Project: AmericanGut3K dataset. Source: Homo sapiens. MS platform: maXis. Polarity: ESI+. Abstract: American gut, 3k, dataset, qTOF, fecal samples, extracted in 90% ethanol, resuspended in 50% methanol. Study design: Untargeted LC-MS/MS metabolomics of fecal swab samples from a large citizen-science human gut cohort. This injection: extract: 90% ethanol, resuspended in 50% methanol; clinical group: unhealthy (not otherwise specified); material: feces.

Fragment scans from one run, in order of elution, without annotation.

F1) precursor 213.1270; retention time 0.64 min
strong (>30%): 195.1126 213.1230
medium (5-30%): 116.0713 125.0700 167.1168 196.1168
weak (<5%): 82.0642 98.0599 100.0752 114.0657 116.0468 122.9968 127.1127 140.9841 154.0755

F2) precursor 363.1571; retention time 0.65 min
strong (>30%): 136.0748 182.0807
medium (5-30%): 86.0966 122.0696 123.0450 165.0542 166.0582 183.0887 201.0889 204.0303 231.0830 234.1171 270.0215 317.1166 361.1467
weak (<5%): 147.0439 157.0332 184.0582 186.1246 195.1147 234.0822 265.1398 290.0608 337.1987 355.2085

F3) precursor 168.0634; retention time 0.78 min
strong (>30%): 168.0645
medium (5-30%): 84.9627 114.0252 116.9640 121.0823 125.9847 143.9947 149.9629 152.0687 152.1021

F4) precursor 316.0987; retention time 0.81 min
strong (>30%): 316.1007
medium (5-30%): 226.0648 277.0856 296.1146 298.0925
weak (<5%): 95.0853 97.0296 115.0876 116.0672 117.0558 131.0591 141.0275 143.0361 157.9426 169.0436 173.0851 182.1106 188.0067 193.0641 197.9934 205.0378 210.1215 233.0843 237.0845 245.0911 247.0154 250.1083 256.1393 270.1949 283.1096 287.0455 297.1159 305.1044 305.1861 310.9254 311.8622

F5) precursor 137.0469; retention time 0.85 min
strong (>30%): 137.0455
medium (5-30%): 91.0541 119.0361
weak (<5%): 94.0403 111.0410 124.9713

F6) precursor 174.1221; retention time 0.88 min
strong (>30%): 174.1236
medium (5-30%): 86.0954 97.0740 118.0848 163.0112

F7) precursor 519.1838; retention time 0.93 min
strong (>30%): 519.1774
medium (5-30%): 99.0772 204.0911 226.0655 234.9560 244.0748 262.0868 279.1324 280.9637 286.1246 295.0779 298.0917 316.9651 324.8657 326.0327 329.0561 333.0791 352.1199 393.0976 399.8249 426.0398 435.2461 446.9279 447.1575 448.1673 501.1509 517.3298 517.3905
weak (<5%): 342.9746 355.2456 412.1266 451.9821 470.1187 491.7805

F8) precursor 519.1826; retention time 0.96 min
strong (>30%): 519.1756
medium (5-30%): 126.0568 138.0517 142.9453 152.0547 178.0517 187.9749 200.0085 226.0681 228.9063 245.0853 272.9221 288.0117 306.9956 316.1209 345.0215 351.8165 398.0203 405.0896 435.7942 447.1530 468.9986 476.4307 501.2004
weak (<5%): 297.0643 317.0945 346.1122 400.1353 430.1648

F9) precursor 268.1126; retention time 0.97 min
strong (>30%): 137.0444 152.0549
medium (5-30%): 97.0296 99.0320 100.0494 117.0089 117.0519 119.0445 134.0435 135.0287 135.0542 136.0602 139.9969 152.0224 153.0520 160.0775 162.0114 162.0895 164.0741 165.0539 189.0648 202.0390 204.0825 209.0093 215.1293 244.0852 250.9897 252.1113 256.9267

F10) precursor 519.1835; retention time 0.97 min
strong (>30%): 519.1813
medium (5-30%): 140.0807 183.0493 202.9607 205.1001 223.0278 226.0732 248.0822 252.0151 260.0534 268.9628 275.0495 316.1039 346.1156 419.8668 434.1200 447.1559 448.1727 475.1151 503.6606 517.0476
weak (<5%): 242.0333 244.0721 257.9380 269.0546 305.9137 338.8671 350.9332 351.9541 375.9697 388.1327 429.1459 449.0852 483.1779

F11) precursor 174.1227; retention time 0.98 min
strong (>30%): 174.1230
medium (5-30%): 84.9610 87.0995 104.0686 111.0764 129.1009 131.9321 144.9595 145.0182 157.0861
weak (<5%): 114.9900 129.0674 143.0840 157.9314 158.1190

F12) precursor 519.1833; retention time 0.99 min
strong (>30%): 519.1801
medium (5-30%): 137.0459 152.0525 204.0806 205.0913 211.0177 225.0329 226.0728 244.0836 275.0800 391.1159 413.0733 430.1578 447.1679
weak (<5%): 126.0504 138.0508 186.0768 190.0188 193.0043 219.0504 230.9252 237.0098 266.9892 300.1161 306.0835 364.1580 386.1126 398.2079 426.0069 448.1633 501.1669 512.8160
